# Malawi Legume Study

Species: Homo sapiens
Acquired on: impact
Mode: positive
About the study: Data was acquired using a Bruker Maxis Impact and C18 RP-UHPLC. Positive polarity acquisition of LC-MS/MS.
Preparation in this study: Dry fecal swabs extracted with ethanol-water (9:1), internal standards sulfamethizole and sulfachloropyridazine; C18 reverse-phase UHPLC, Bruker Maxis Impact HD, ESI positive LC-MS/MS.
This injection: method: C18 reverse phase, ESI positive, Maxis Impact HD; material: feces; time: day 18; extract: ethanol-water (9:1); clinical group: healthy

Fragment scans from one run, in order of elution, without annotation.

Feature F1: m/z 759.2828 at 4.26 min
m/z | Rel. Int.
---: | ---:
297.125 | 100
759.279 | 83
583.257 | 66
584.261 | 25
741.272 | 18
688.212 | 15
269.133 | 11
669.072 | 11
585.251 | 11
342.006 | 10
457.364 | 10
390.456 | 10
224.133 | 10
274.095 | 10

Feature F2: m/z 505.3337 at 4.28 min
m/z | Rel. Int.
---: | ---:
505.336 | 100
133.087 | 11
168.110 | 6
166.098 | 6
261.081 | 6
503.419 | 6
251.844 | 5
433.765 | 5
478.123 | 5
502.839 | 5
437.231 | 5
219.104 | 5
248.948 | 5
255.051 | 5

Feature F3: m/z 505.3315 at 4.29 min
m/z | Rel. Int.
---: | ---:
505.333 | 100
102.068 | 17
233.074 | 16
177.112 | 15
89.060 | 13
133.083 | 12
168.107 | 10
232.131 | 9
402.716 | 8
353.314 | 7
137.071 | 7
166.070 | 7
465.235 | 7
226.867 | 7

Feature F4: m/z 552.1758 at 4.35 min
m/z | Rel. Int.
---: | ---:
89.058 | 100
133.086 | 68
146.093 | 61
529.213 | 40
80.054 | 40
155.101 | 38
102.066 | 35
124.082 | 32
413.237 | 30
177.115 | 28
431.251 | 27
221.133 | 23
168.110 | 21
251.081 | 14

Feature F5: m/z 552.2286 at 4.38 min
m/z | Rel. Int.
---: | ---:
529.210 | 100
133.086 | 79
89.059 | 61
102.068 | 59
177.112 | 53
413.232 | 50
146.093 | 37
530.214 | 36
511.203 | 30
221.139 | 29
80.054 | 29
124.083 | 29
155.098 | 29
199.128 | 28

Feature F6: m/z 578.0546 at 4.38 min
m/z | Rel. Int.
---: | ---:
89.058 | 100
133.085 | 83
146.094 | 56
102.068 | 52
177.113 | 46
124.081 | 46
80.054 | 45
190.122 | 23
221.136 | 23
199.128 | 23
188.106 | 18
232.126 | 18
155.101 | 15
144.077 | 15

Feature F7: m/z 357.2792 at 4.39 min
m/z | Rel. Int.
---: | ---:
357.278 | 100
161.133 | 11
175.144 | 11
133.101 | 10
195.139 | 10
147.115 | 9
163.144 | 9
135.117 | 9
201.162 | 8
321.265 | 7
261.194 | 7
99.084 | 7
85.027 | 6
101.060 | 6

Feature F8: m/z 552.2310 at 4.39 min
m/z | Rel. Int.
---: | ---:
529.214 | 100
413.236 | 36
530.218 | 32
493.192 | 20
89.059 | 17
511.209 | 15
133.084 | 14
124.082 | 14
155.098 | 13
431.243 | 13
552.237 | 13
512.211 | 12
80.055 | 12
395.223 | 12

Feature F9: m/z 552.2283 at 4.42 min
m/z | Rel. Int.
---: | ---:
529.211 | 100
413.238 | 26
511.205 | 23
530.215 | 21
431.246 | 19
493.189 | 16
89.060 | 13
531.222 | 11
395.229 | 9
512.205 | 8
133.083 | 6
432.243 | 6
249.112 | 5
449.253 | 5

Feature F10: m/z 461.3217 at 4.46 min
m/z | Rel. Int.
---: | ---:
461.325 | 100
458.332 | 9
459.318 | 6
224.951 | 6
133.058 | 5
145.107 | 5
290.063 | 5
346.909 | 4
351.064 | 4
336.146 | 4
393.198 | 4
405.211 | 4
416.928 | 4
458.289 | 4

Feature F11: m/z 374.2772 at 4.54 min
m/z | Rel. Int.
---: | ---:
355.264 | 100
356.267 | 30
374.277 | 9
239.179 | 8
213.164 | 8
245.156 | 7
337.256 | 7
199.148 | 6
254.201 | 6
145.101 | 6
159.116 | 6
227.179 | 4

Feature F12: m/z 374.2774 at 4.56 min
m/z | Rel. Int.
---: | ---:
355.263 | 100
356.266 | 30
239.180 | 9
374.278 | 8
245.155 | 8
337.252 | 7
213.164 | 6
199.148 | 6
145.102 | 6
254.202 | 5
159.117 | 5
171.117 | 4
273.185 | 4
